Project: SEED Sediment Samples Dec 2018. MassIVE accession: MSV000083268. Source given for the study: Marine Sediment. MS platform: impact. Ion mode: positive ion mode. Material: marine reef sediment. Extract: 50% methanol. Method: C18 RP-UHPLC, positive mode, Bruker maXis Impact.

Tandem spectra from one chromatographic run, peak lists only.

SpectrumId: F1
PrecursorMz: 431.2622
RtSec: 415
mz_values: [89.0592,133.0850,161.0659,174.0715,196.0890,207.0546,218.0988,227.2011,228.2043,233.0694,277.0973,428.2551,428.7516,431.2621]
intensity_values: [577,515,471,629,640,463,547,10000,2236,690,557,685,756,5840]

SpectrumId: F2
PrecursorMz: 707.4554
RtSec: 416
mz_values: [707.4565,707.8117,707.9042]
intensity_values: [10000,126,68]

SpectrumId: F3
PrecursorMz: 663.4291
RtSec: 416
mz_values: [463.2513,663.4299]
intensity_values: [55,10000]

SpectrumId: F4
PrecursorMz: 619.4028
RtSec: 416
mz_values: [419.2265,619.4039]
intensity_values: [71,10000]

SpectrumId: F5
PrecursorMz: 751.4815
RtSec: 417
mz_values: [619.4039,751.4815]
intensity_values: [127,10000]

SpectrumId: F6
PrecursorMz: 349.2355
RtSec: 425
mz_values: [349.1829,349.2348]
intensity_values: [1015,10000]

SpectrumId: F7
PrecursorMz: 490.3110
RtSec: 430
mz_values: [105.0741,265.0815,487.3294,488.3257,490.3111]
intensity_values: [343,944,1642,410,10000]

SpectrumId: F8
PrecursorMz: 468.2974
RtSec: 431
mz_values: [80.9481,89.0592,468.2976]
intensity_values: [519,439,10000]

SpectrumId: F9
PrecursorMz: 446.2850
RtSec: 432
mz_values: [443.3255,444.3045,444.3501,446.2842]
intensity_values: [1008,1242,1252,10000]

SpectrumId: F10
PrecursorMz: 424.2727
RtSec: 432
mz_values: [324.3247,424.2715]
intensity_values: [3550,10000]

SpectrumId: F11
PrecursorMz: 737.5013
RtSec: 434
mz_values: [90.9759,200.9499,226.9517,734.4550,734.9255,735.9247,737.5024]
intensity_values: [89,127,67,121,71,76,10000]

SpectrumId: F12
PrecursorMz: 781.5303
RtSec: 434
mz_values: [216.9195,226.9534,388.8832,738.4644,779.4720,781.5290]
intensity_values: [856,592,599,670,799,10000]

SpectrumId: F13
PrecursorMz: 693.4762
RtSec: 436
mz_values: [216.9277,226.9492,264.9290,668.0578,693.4787]
intensity_values: [698,718,533,757,10000]

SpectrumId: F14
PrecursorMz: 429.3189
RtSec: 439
mz_values: [90.9754,311.2957,312.3019,429.3193]
intensity_values: [327,1193,239,10000]

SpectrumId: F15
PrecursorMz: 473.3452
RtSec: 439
mz_values: [164.9320,200.9515,471.2327,473.3454]
intensity_values: [546,519,1824,10000]

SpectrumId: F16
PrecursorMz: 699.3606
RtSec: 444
mz_values: [158.9647,200.9515,226.9529,227.2019,294.8774,697.4126,699.3600]
intensity_values: [65,79,140,115,75,138,10000]

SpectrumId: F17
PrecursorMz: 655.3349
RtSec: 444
mz_values: [89.0614,147.0465,363.1725,611.0308,651.9135,655.3336]
intensity_values: [51,56,73,55,60,10000]

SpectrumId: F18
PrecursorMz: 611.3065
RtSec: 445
mz_values: [200.9519,611.3069]
intensity_values: [210,10000]

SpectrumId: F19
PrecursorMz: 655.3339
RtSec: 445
mz_values: [226.9514,307.2623,610.6935,611.0302,655.3344]
intensity_values: [177,181,205,263,10000]

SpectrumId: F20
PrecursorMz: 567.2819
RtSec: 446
mz_values: [226.9498,227.1980,565.3678,567.2816]
intensity_values: [117,69,54,10000]

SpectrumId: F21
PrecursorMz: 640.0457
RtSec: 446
mz_values: [264.9329,307.2634,596.0263,640.0474]
intensity_values: [398,640,764,10000]

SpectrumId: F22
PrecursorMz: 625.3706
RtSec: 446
mz_values: [477.9903,540.0065,558.0179,622.0285,623.0309,625.3723]
intensity_values: [509,1235,493,10000,2417,444]

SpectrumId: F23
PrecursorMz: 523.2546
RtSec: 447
mz_values: [523.2544]
intensity_values: [10000]

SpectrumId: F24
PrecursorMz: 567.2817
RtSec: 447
mz_values: [90.9754,128.9562,158.9653,226.9463,533.8217,567.2816]
intensity_values: [132,124,148,217,162,10000]

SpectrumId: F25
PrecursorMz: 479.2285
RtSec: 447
mz_values: [479.2285]
intensity_values: [10000]

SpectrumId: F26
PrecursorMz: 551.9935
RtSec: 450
mz_values: [128.9538,519.3351,519.8308,549.3280,551.9946]
intensity_values: [1170,908,1135,699,10000]

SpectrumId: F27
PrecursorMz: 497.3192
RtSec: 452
mz_values: [90.9756,128.9546,158.9660,495.2991,497.3193]
intensity_values: [188,363,331,269,10000]

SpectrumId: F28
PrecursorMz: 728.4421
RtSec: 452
mz_values: [133.0859,158.9645,200.9510,226.9503,227.2018,307.2641,323.1427,454.8398,662.4026,662.9040,710.1055,725.4326,726.4619,728.4409]
intensity_values: [307,246,136,135,201,457,104,105,127,130,122,143,157,10000]

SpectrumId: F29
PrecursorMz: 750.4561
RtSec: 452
mz_values: [101.0584,158.9659,216.9152,226.9508,307.2625,684.4173,684.9180,685.4233,709.4093,714.4363,750.4548]
intensity_values: [116,158,126,196,413,294,156,95,135,95,10000]

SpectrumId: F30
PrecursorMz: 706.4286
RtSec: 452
mz_values: [90.9743,226.9494,232.9144,307.2622,308.2649,603.8867,680.4057,704.4287,704.9137,706.4259]
intensity_values: [143,364,149,345,134,135,112,121,147,10000]

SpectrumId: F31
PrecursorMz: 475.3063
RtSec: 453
mz_values: [217.1067,475.3060]
intensity_values: [178,10000]

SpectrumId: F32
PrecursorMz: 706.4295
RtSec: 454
mz_values: [200.9552,216.9257,226.9513,307.2670,308.2616,507.2621,508.2723,640.9023,644.0104,703.4187,706.4303]
intensity_values: [176,217,499,494,199,181,199,373,413,219,10000]

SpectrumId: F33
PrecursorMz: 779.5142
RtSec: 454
mz_values: [158.9635,174.9512,226.9513,305.2554,440.8899,507.2750,508.2764,750.4564,750.9645,777.4949,779.5131]
intensity_values: [149,160,177,126,117,875,229,130,114,159,10000]

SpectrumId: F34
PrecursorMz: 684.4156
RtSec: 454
mz_values: [133.0837,216.9196,226.9541,255.2321,256.2347,307.2607,342.8726,507.2708,618.3699,684.4162]
intensity_values: [198,380,356,689,319,348,186,327,191,10000]

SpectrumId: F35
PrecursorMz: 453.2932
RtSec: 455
mz_values: [453.2921]
intensity_values: [10000]

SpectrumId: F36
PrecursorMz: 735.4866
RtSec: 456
mz_values: [158.9621,200.9523,216.9240,226.9500,264.9320,307.2622,706.4283,706.9316,733.9604,735.4850]
intensity_values: [558,924,750,517,467,348,1002,526,640,10000]

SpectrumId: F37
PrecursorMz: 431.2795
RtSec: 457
mz_values: [90.9757,158.9636,226.9494,431.2773]
intensity_values: [1396,1294,746,10000]

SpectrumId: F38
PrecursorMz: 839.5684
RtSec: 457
mz_values: [200.9498,226.9511,294.9397,362.9202,430.9185,498.9005,772.4647,772.9670,836.5037,839.5693]
intensity_values: [157,637,127,176,152,162,279,144,259,10000]

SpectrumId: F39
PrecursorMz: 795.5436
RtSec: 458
mz_values: [794.4781,794.9843,795.5436]
intensity_values: [185,54,10000]

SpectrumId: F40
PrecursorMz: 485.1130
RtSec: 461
mz_values: [226.9545,485.1128]
intensity_values: [262,10000]

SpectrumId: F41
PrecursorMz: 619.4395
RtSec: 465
mz_values: [331.9542,393.9702,413.9752,415.9707,455.9876,475.9941,477.9893,540.0046,541.0103,558.0160,619.4391]
intensity_values: [73,158,111,63,122,178,242,659,63,229,10000]

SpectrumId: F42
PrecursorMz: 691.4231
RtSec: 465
mz_values: [90.9773,158.9618,161.1335,190.9276,216.9213,226.9524,283.2609,307.2616,620.4518,670.0659,691.4229]
intensity_values: [242,347,231,212,450,454,391,218,303,192,10000]

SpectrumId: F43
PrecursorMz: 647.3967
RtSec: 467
mz_values: [128.9531,200.9484,216.9234,226.9507,307.2648,308.2677,644.0339,647.3988]
intensity_values: [152,87,77,124,135,100,85,10000]

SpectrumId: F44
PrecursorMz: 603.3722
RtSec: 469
mz_values: [128.9554,200.9509,216.9199,307.2688,603.3719]
intensity_values: [64,116,51,109,10000]

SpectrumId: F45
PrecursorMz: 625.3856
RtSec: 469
mz_values: [540.0071,622.0284,623.0317,625.3839]
intensity_values: [1213,10000,2773,1686]

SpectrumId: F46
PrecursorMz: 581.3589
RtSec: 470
mz_values: [81.0701,89.0603,90.9767,128.9533,307.2638,579.3558,581.3572]
intensity_values: [52,90,75,57,170,54,10000]

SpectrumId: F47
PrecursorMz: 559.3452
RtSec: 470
mz_values: [226.9552,307.2611,559.3447]
intensity_values: [66,119,10000]

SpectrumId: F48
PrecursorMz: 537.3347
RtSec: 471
mz_values: [89.0595,133.0868,200.9531,307.2647,537.3321]
intensity_values: [59,51,62,101,10000]

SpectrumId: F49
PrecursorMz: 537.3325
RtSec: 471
mz_values: [81.0694,200.9534,307.2632,537.3318]
intensity_values: [61,87,118,10000]

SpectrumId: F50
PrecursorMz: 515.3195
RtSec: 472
mz_values: [89.0597,95.0869,128.9524,133.0999,177.1158,307.2639,308.2679,515.3184]
intensity_values: [62,50,59,54,63,158,80,10000]

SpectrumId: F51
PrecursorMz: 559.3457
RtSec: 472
mz_values: [128.9532,158.9642,216.9249,226.9531,493.3105,494.3146,495.3088,559.3437]
intensity_values: [363,999,276,515,385,239,239,10000]

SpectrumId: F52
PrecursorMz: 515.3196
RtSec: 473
mz_values: [81.0687,128.9538,308.2670,512.3026,515.3193]
intensity_values: [134,120,104,129,10000]

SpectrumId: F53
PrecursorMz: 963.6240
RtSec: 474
mz_values: [158.9648,226.9514,963.6218]
intensity_values: [52,73,10000]

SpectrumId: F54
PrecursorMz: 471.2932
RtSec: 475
mz_values: [200.9513,215.0891,471.2915]
intensity_values: [1048,865,10000]

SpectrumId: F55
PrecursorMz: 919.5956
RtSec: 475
mz_values: [226.9564,644.0173,919.5969]
intensity_values: [82,78,10000]

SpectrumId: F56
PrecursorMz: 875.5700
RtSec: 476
mz_values: [875.5701]
intensity_values: [10000]

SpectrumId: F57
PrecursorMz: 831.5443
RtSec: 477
mz_values: [831.5441]
intensity_values: [10000]

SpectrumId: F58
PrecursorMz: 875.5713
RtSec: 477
mz_values: [90.9755,226.9502,743.4880,872.5590,875.5707]
intensity_values: [189,245,125,100,10000]

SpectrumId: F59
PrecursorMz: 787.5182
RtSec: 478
mz_values: [787.5175]
intensity_values: [10000]

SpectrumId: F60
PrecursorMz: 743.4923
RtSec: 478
mz_values: [743.4918]
intensity_values: [10000]

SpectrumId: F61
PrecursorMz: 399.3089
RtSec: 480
mz_values: [311.2910,399.3083]
intensity_values: [493,10000]

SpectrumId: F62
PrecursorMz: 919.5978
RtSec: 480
mz_values: [158.9659,200.9531,919.5974]
intensity_values: [58,57,10000]

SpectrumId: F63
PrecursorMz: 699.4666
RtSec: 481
mz_values: [90.9777,158.9657,226.9524,667.3951,697.4402,699.4661]
intensity_values: [145,183,376,98,127,10000]

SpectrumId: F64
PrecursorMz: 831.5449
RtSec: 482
mz_values: [831.5449]
intensity_values: [10000]

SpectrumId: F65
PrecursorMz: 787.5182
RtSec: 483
mz_values: [200.9542,787.5173]
intensity_values: [53,10000]

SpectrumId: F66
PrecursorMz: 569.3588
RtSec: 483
mz_values: [567.3870,569.3589]
intensity_values: [10000,5034]

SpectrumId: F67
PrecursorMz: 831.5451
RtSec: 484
mz_values: [90.9760,158.9632,216.9236,218.9174,226.9507,336.9278,352.8979,430.9117,767.1102,829.5843,831.5439]
intensity_values: [96,109,177,108,331,136,110,87,122,107,10000]

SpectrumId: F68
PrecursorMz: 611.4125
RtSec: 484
mz_values: [200.9520,216.9218,226.9532,336.9250,547.3428,608.3616,608.4229,609.3988,611.4114]
intensity_values: [1965,287,339,308,806,311,284,273,10000]

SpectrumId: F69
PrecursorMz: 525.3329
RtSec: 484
mz_values: [283.2624,523.3600,525.3322]
intensity_values: [509,6279,10000]

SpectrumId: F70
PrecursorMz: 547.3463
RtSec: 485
mz_values: [158.9624,216.9204,226.9500,283.2586,284.2691,545.3962,547.3447]
intensity_values: [231,189,250,226,201,350,10000]

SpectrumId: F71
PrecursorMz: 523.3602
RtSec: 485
mz_values: [216.9209,283.2639,284.2723,523.3620]
intensity_values: [210,995,291,10000]

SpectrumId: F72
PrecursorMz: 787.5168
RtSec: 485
mz_values: [140.0681,200.9540,216.9246,226.9497,310.9288,336.9261,378.9157,380.9265,787.5178]
intensity_values: [250,326,304,684,734,383,604,256,10000]

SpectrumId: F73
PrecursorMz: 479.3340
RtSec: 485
mz_values: [90.9764,133.0867,158.9622,216.9233,283.2651,284.2699,479.3337]
intensity_values: [214,197,234,260,1816,230,10000]

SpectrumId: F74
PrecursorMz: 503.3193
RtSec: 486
mz_values: [128.9546,283.2642,284.2692,501.3624,503.3191]
intensity_values: [81,396,189,74,10000]
